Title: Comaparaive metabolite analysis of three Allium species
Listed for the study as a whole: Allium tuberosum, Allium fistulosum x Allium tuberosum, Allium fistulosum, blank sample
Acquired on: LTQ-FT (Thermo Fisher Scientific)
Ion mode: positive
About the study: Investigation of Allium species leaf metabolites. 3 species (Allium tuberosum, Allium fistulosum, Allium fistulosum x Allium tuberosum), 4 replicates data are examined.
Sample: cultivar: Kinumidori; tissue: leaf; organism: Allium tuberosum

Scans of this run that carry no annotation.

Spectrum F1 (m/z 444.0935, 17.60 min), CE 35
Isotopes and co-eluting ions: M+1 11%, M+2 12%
# m/z	rel_int
219.097	170
250.974	42
314.954	144
348.150	999
380.159	276

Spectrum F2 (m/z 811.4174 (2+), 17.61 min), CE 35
# m/z	rel_int
308.309	51
456.298	30
538.453	32
666.030	208
667.015	65
680.116	746
681.035	166
722.657	171
723.511	66
727.750	94
728.655	34
736.358	999
737.061	961
737.987	33
788.010	286
789.026	69
793.167	115
794.162	78
801.744	84
994.456	64
995.604	47
1065.594	97
1066.505	61
1164.523	276
1165.585	158
1166.647	85
1221.580	101
1222.603	84

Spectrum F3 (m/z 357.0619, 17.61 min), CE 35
# m/z	rel_int
325.084	100
339.029	999
341.003	158

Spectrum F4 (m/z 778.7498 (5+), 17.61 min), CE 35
# m/z	rel_int
735.657	84
738.997	90
743.612	96
745.450	115
748.709	204
749.359	239
752.586	189
755.078	184
757.442	121
758.856	246
760.812	183
761.466	168
763.048	633
764.578	248
766.019	586
766.657	999
768.233	209
912.728	84
914.595	85
919.621	112
923.252	102
924.006	134
929.488	88
934.067	88
936.463	193
940.656	292
945.038	88
948.122	166

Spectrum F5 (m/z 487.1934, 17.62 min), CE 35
# m/z	rel_int
281.228	27
325.181	999
443.200	26

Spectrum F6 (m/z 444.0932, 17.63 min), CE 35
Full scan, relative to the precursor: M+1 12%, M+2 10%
# m/z	rel_int
219.193	149
251.098	34
314.963	131
348.155	999
380.141	215

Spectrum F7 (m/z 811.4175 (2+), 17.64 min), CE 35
# m/z	rel_int
308.191	24
456.264	21
666.015	117
666.974	24
680.153	435
681.097	56
722.411	63
723.193	62
727.848	56
736.621	999
737.579	173
788.140	126
789.051	64
793.463	106
801.965	42
994.460	31
1065.509	71
1066.530	29
1164.549	162
1165.621	85
1166.664	26
1221.515	54
1222.586	32

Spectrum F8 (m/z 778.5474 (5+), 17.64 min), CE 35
# m/z	rel_int
740.193	71
743.938	80
745.418	109
746.164	60
749.032	278
752.525	173
755.094	199
756.089	102
758.415	101
759.159	78
761.017	191
763.120	381
764.799	236
765.777	84
766.515	999
767.577	85
768.279	86
904.212	55
915.042	55
923.229	69
924.177	57
931.528	103
934.046	63
935.917	110
940.464	309
943.844	72
944.930	159
947.886	87

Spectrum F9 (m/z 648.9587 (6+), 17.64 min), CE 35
# m/z	rel_int
621.632	44
624.661	61
629.390	240
632.195	181
634.229	91
635.224	72
636.068	177
637.352	92
638.886	999
640.126	77
702.969	126
732.460	64
735.660	215
738.763	55
739.535	125
740.528	55
743.781	116
745.540	125
747.642	70
749.150	406
749.954	48
750.623	98
751.654	136
752.525	291
753.385	51
755.152	480
756.358	114
758.661	360

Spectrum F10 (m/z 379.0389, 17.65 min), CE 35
# m/z	rel_int
309.990	354
310.962	999

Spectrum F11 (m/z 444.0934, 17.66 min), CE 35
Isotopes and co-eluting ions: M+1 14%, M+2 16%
# m/z	rel_int
219.070	102
314.913	95
348.136	999
380.175	159

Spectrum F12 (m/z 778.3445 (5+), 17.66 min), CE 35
# m/z	rel_int
731.998	60
739.067	72
740.347	125
743.935	89
748.788	155
749.402	162
751.606	70
752.383	119
753.120	62
755.158	153
758.784	134
759.780	64
761.086	128
761.790	62
762.922	352
764.784	139
765.888	147
766.490	999
768.128	128
919.411	92
923.949	122
929.073	61
933.856	91
936.015	136
940.088	89
940.831	163
945.232	92
947.954	109

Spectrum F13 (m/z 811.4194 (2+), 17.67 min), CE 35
# m/z	rel_int
308.330	31
439.281	24
456.311	24
666.074	130
666.933	27
680.125	469
681.160	90
722.632	136
723.460	23
728.230	31
736.597	999
737.557	155
788.061	145
789.092	46
793.207	77
794.070	40
801.759	63
994.482	36
1065.485	59
1066.484	37
1164.566	178
1165.557	107
1166.619	26
1221.592	47
1222.588	40

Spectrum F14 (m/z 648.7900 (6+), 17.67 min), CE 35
# m/z	rel_int
620.159	66
627.203	81
629.431	248
632.305	105
633.000	87
636.011	188
636.785	127
637.549	124
638.850	999
640.205	217
728.732	71
735.769	300
739.181	262
740.061	84
742.733	86
743.956	94
745.335	117
747.388	98
748.608	173
749.331	252
750.229	127
751.445	127
752.627	660
754.985	616
755.761	292
756.771	96
758.043	82
758.738	452

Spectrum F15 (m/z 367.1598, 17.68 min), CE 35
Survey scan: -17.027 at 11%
# m/z	rel_int
151.047	24
169.174	78
170.209	97
187.014	47
231.110	75
248.972	66
261.109	26
277.124	22
281.171	209
295.711	22
313.272	62
320.893	47
323.064	52
324.226	36
329.307	23
330.302	216
331.220	175
337.039	25
348.359	999
349.143	833
350.060	77
350.980	37
352.017	44
352.983	28

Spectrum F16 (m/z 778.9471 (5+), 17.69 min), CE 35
# m/z	rel_int
740.287	71
743.583	79
745.504	88
748.589	99
749.297	150
752.151	109
752.788	191
755.252	117
757.280	69
758.677	141
759.516	69
761.216	150
762.381	87
763.139	379
764.484	177
765.648	65
766.479	999
768.060	282
923.579	64
929.413	85
935.975	123
936.951	69
939.958	111
940.714	175
943.720	69
945.029	138
947.810	66
948.627	70

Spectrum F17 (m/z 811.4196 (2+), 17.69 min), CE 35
# m/z	rel_int
308.224	27
456.157	21
665.845	62
666.555	50
671.053	21
680.087	401
681.006	100
722.595	116
727.750	52
736.623	999
737.543	139
788.106	150
789.082	54
793.193	67
794.174	46
801.422	21
802.045	44
994.402	36
1065.472	63
1066.522	35
1164.545	164
1165.545	103
1166.694	35
1221.507	77
1222.667	36

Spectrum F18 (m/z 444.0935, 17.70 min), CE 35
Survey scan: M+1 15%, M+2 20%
# m/z	rel_int
219.111	68
314.979	44
348.109	999
380.128	67

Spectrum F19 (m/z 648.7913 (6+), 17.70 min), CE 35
# m/z	rel_int
624.341	105
626.461	89
628.970	79
629.606	234
631.695	67
632.511	221
634.406	175
635.940	364
637.104	145
638.287	132
638.891	999
640.193	116
732.264	123
735.841	392
738.943	168
739.781	109
741.652	71
744.043	116
746.305	105
749.196	481
750.391	96
751.445	147
752.474	502
753.201	89
754.551	123
755.221	676
756.186	252
758.652	557

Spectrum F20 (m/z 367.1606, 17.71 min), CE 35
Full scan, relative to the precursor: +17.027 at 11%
# m/z	rel_int
170.222	23
248.990	29
253.304	24
281.149	34
294.292	29
312.261	76
313.331	53
324.290	34
330.292	321
331.248	90
348.253	999
349.220	397
352.090	30

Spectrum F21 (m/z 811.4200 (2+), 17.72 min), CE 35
# m/z	rel_int
308.199	43
439.157	30
456.240	36
538.294	31
666.069	207
667.114	28
671.304	28
680.119	836
680.988	150
722.700	235
723.600	33
727.743	66
728.534	41
736.423	999
737.089	913
788.159	274
789.111	54
793.255	150
793.941	56
801.909	68
994.453	53
1065.394	110
1066.525	87
1164.585	272
1165.584	163
1166.633	64
1221.578	125
1222.587	58

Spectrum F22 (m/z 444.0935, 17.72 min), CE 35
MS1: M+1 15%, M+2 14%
# m/z	rel_int
219.172	69
315.000	48
348.060	999
380.076	70

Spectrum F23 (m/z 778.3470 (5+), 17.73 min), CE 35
# m/z	rel_int
740.476	50
743.617	72
745.197	50
749.048	201
751.329	46
752.441	132
753.101	80
755.037	123
756.054	75
757.702	63
758.526	56
759.270	84
760.960	243
762.960	329
764.078	80
764.837	47
766.466	999
768.340	92
878.059	56
923.586	80
929.491	56
931.753	73
935.872	129
940.286	134
940.904	50
944.389	87
945.203	66
948.093	48

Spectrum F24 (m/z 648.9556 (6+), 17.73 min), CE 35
# m/z	rel_int
624.567	88
627.753	57
629.447	271
632.105	110
633.032	70
634.644	70
636.020	303
637.302	103
638.893	999
640.315	106
702.839	68
723.092	52
730.052	56
732.029	105
735.642	327
739.265	190
740.210	65
743.483	98
744.317	57
745.284	63
747.182	78
749.086	392
750.205	116
751.421	155
752.623	605
754.962	610
755.805	215
758.682	484

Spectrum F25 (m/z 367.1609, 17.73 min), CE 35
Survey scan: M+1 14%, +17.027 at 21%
# m/z	rel_int
294.337	32
312.246	104
324.287	53
330.304	311
331.367	142
348.240	999
349.330	390

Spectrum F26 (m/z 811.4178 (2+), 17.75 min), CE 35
# m/z	rel_int
308.180	34
538.280	21
665.763	68
666.575	78
680.082	502
681.003	99
722.578	122
723.428	26
727.710	40
728.724	25
736.625	999
737.459	131
738.062	35
788.094	158
789.161	45
793.252	82
794.161	27
801.598	58
994.471	31
1065.498	71
1066.700	32
1164.577	175
1165.613	84
1166.714	37
1221.524	55
1222.601	45

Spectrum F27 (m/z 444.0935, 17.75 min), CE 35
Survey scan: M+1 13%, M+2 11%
# m/z	rel_int
219.153	57
314.990	30
348.127	999
380.091	55
426.193	35

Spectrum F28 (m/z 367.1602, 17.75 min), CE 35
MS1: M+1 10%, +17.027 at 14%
# m/z	rel_int
294.267	22
312.290	84
313.338	40
324.171	56
330.243	311
331.356	119
348.337	999
349.278	383

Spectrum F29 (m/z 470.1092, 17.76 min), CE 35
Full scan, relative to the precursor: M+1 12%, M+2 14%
# m/z	rel_int
177.089	67
211.067	44
251.036	562
283.069	29
306.060	100
339.035	33
340.881	534
380.042	999
395.106	56
412.122	21
451.485	22
452.153	33

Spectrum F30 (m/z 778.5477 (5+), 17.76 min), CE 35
# m/z	rel_int
740.115	59
740.736	56
743.924	120
745.665	76
749.132	282
752.255	122
752.906	143
754.892	68
755.773	137
757.640	61
758.759	145
759.616	87
761.271	195
762.820	307
763.696	90
764.671	172
765.818	81
766.490	999
768.212	184
912.349	56
914.989	69
919.444	83
923.309	56
935.769	128
936.580	90
939.946	84
940.676	102
944.765	113

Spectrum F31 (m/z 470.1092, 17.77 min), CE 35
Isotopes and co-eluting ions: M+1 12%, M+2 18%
# m/z	rel_int
177.173	73
211.179	45
251.053	585
283.119	23
306.033	95
339.059	36
340.966	513
380.052	999
395.108	43
452.118	43

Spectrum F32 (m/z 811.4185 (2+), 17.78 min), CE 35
# m/z	rel_int
308.230	41
439.162	32
456.208	35
665.758	110
666.372	91
671.467	32
680.102	800
681.020	147
722.692	166
727.695	83
728.584	41
736.354	999
737.038	830
737.895	61
788.197	322
789.164	58
792.815	49
793.567	107
794.422	45
801.734	103
994.564	56
1065.529	119
1066.585	69
1164.640	278
1165.629	172
1166.625	66
1221.554	108
1222.632	69

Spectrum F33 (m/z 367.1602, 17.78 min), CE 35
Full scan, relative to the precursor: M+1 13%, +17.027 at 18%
# m/z	rel_int
312.244	95
313.376	21
324.241	43
330.276	355
331.380	82
348.340	999
349.289	317

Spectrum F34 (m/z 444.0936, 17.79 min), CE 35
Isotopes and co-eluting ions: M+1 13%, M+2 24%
# m/z	rel_int
196.242	65
212.124	80
219.196	161
233.259	85
247.118	47
251.306	111
263.250	53
281.112	112
282.242	157
306.303	46
314.915	122
321.123	47
321.855	79
348.131	999
354.276	49
380.169	195
384.181	67
385.456	112
387.266	47
398.226	43
400.173	125
404.150	50
423.121	46
425.236	256
426.150	262
427.881	188
431.117	48
433.985	58

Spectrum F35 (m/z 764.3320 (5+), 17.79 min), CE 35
# m/z	rel_int
725.435	39
729.200	51
731.536	46
735.089	105
737.822	35
738.601	82
739.683	41
740.781	47
741.923	55
743.071	112
744.145	44
744.809	217
746.024	66
748.224	999
750.380	36
751.868	685
752.709	35
753.979	47
886.298	31
890.360	45
905.992	32
906.820	51
917.896	28
918.579	38
922.320	35
922.969	84
926.873	36
927.672	30

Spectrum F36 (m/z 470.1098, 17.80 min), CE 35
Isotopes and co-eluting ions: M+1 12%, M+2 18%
# m/z	rel_int
177.100	73
211.014	47
251.152	604
283.126	31
306.127	99
339.149	39
341.016	524
380.097	999
394.991	52
452.164	45

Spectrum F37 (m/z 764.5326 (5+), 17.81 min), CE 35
# m/z	rel_int
721.739	48
724.895	36
729.198	39
731.241	62
734.741	169
738.426	104
739.416	58
741.265	51
742.376	114
743.167	107
744.757	265
745.948	47
746.572	29
748.245	999
750.520	30
751.884	700
754.011	52
895.602	28
902.082	30
902.953	30
905.771	40
906.767	61
913.894	45
917.970	70
918.766	67
922.608	104
923.384	44
926.909	28

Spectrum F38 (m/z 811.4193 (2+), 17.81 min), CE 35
# m/z	rel_int
308.299	24
666.138	139
667.024	29
679.798	274
680.426	218
681.073	82
682.575	21
722.584	117
727.762	57
728.561	20
736.625	999
737.563	149
780.393	20
787.894	114
788.577	107
793.154	99
794.159	33
801.726	52
994.462	29
1065.499	64
1066.445	39
1164.527	150
1165.557	99
1166.524	29
1221.633	50
1222.637	51

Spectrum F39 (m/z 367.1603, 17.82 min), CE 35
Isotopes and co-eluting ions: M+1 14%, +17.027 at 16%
# m/z	rel_int
182.095	53
187.166	42
205.003	30
231.000	95
237.178	86
249.010	51
252.921	33
277.200	20
279.890	24
281.220	64
305.299	42
312.332	84
313.353	45
314.820	21
321.070	46
324.204	35
330.198	222
331.271	252
339.176	24
348.342	690
349.183	999
350.299	26
351.215	63
352.142	24

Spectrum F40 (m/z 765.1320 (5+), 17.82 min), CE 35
# m/z	rel_int
721.796	41
725.451	78
729.415	43
731.466	53
734.736	183
738.006	112
738.820	93
741.466	118
742.602	217
743.361	107
744.771	341
746.031	124
748.169	999
748.909	236
749.709	49
751.332	50
752.022	874
753.595	91
755.428	49
886.216	41
890.871	41
905.665	44
906.660	61
914.530	43
917.910	43
918.711	103
922.607	175
927.232	77

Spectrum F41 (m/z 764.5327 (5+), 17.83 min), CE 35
# m/z	rel_int
722.339	38
731.021	63
731.674	51
734.878	141
737.935	110
738.620	77
739.545	66
740.964	50
741.812	50
742.893	227
744.740	342
746.004	54
748.262	999
751.243	255
751.984	612
754.017	60
886.496	39
891.351	41
901.988	46
906.024	51
906.831	44
911.270	49
913.946	44
918.052	99
918.855	42
922.701	161
926.899	54
927.557	55

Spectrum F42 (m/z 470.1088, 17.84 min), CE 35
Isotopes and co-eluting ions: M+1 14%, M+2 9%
# m/z	rel_int
177.032	71
210.998	56
251.036	584
283.043	26
306.005	123
339.076	39
340.890	524
380.097	999
394.974	52
412.132	24
452.123	35

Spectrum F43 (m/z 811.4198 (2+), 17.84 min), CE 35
# m/z	rel_int
308.122	36
456.293	26
666.096	144
667.116	34
679.808	269
680.527	330
722.381	70
723.134	92
727.924	62
736.570	999
737.528	218
788.084	168
788.862	59
793.237	83
794.083	68
801.761	70
994.507	34
995.536	20
1065.545	81
1066.602	47
1164.578	190
1165.628	109
1166.721	29
1221.552	57
1222.590	44

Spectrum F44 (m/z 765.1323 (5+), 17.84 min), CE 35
# m/z	rel_int
725.847	39
730.007	37
734.875	123
738.371	129
739.444	55
741.097	94
742.357	67
743.023	102
744.619	250
745.884	66
748.307	999
749.284	57
750.376	58
751.441	208
752.064	629
753.080	48
754.032	90
755.907	40
890.535	34
902.400	34
906.108	56
906.882	74
913.615	32
914.521	58
918.248	75
922.681	159
923.540	63
927.039	54

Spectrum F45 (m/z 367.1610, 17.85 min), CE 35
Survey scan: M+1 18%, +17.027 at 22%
# m/z	rel_int
182.163	29
187.201	31
200.210	39
205.022	74
231.013	80
235.150	23
237.240	88
249.189	27
276.824	31
281.218	56
294.348	38
312.210	81
313.232	25
314.842	32
321.113	104
323.191	57
325.946	32
329.210	20
330.407	189
331.217	185
334.675	29
335.316	33
348.349	999
349.195	933
351.137	80
352.076	23
358.188	21

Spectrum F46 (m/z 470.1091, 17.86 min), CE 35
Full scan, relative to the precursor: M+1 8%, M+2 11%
# m/z	rel_int
176.998	68
211.130	52
251.103	571
306.136	98
339.092	38
340.308	25
340.955	490
380.072	999
395.047	62
451.908	24

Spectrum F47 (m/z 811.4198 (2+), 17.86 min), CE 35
# m/z	rel_int
308.136	40
456.268	34
538.319	35
666.081	252
667.138	41
680.118	938
681.052	172
722.637	208
723.621	42
727.720	50
728.443	32
736.327	999
736.942	900
737.633	235
788.171	357
788.959	77
793.479	194
801.769	102
994.483	80
995.584	33
1065.540	157
1066.555	66
1164.509	321
1165.650	172
1166.688	49
1221.597	163
1222.588	99
1223.629	39

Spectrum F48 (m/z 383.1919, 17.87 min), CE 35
# m/z	rel_int
129.080	52
147.147	43
165.095	29
207.130	24
217.130	33
235.135	25
236.853	78
272.811	76
291.062	49
293.189	168
309.066	371
310.250	45
313.914	403
314.940	999
316.877	28
325.170	27
327.040	29
337.017	161
339.262	22
341.282	20
346.763	107
351.114	30
364.305	126
365.061	363
366.217	46
367.066	61
368.166	116
374.041	51

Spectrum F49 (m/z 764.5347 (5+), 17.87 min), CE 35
# m/z	rel_int
721.954	70
729.605	47
731.317	55
734.888	155
738.445	134
739.905	40
741.040	50
742.322	67
743.039	196
744.303	126
744.961	232
745.949	60
747.626	48
748.258	999
749.375	54
750.449	63
751.845	803
752.995	40
753.992	79
890.483	49
905.980	64
906.819	69
911.612	33
914.120	67
918.205	101
919.045	39
922.676	103
927.007	83

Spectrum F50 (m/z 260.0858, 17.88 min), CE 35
# m/z	rel_int
122.093	121
133.147	57
172.120	114
176.035	95
177.879	75
186.154	204
194.192	84
196.123	115
196.903	88
204.235	238
207.137	63
211.180	113
214.000	347
216.105	999
216.979	63
218.063	162
219.062	489
224.219	87
225.165	58
228.034	57
230.022	79
232.142	169
236.896	119
242.100	941
243.142	220
245.101	99
251.146	412
251.920	117

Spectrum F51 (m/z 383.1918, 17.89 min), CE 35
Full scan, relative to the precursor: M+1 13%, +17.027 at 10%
# m/z	rel_int
126.992	21
129.030	110
145.076	20
146.973	81
162.952	34
164.939	140
221.111	28
236.893	77
254.158	50
255.095	86
272.829	259
293.201	55
308.382	146
309.088	999
313.920	46
314.984	213
334.920	23
337.254	41
364.441	56
365.201	77
367.111	24
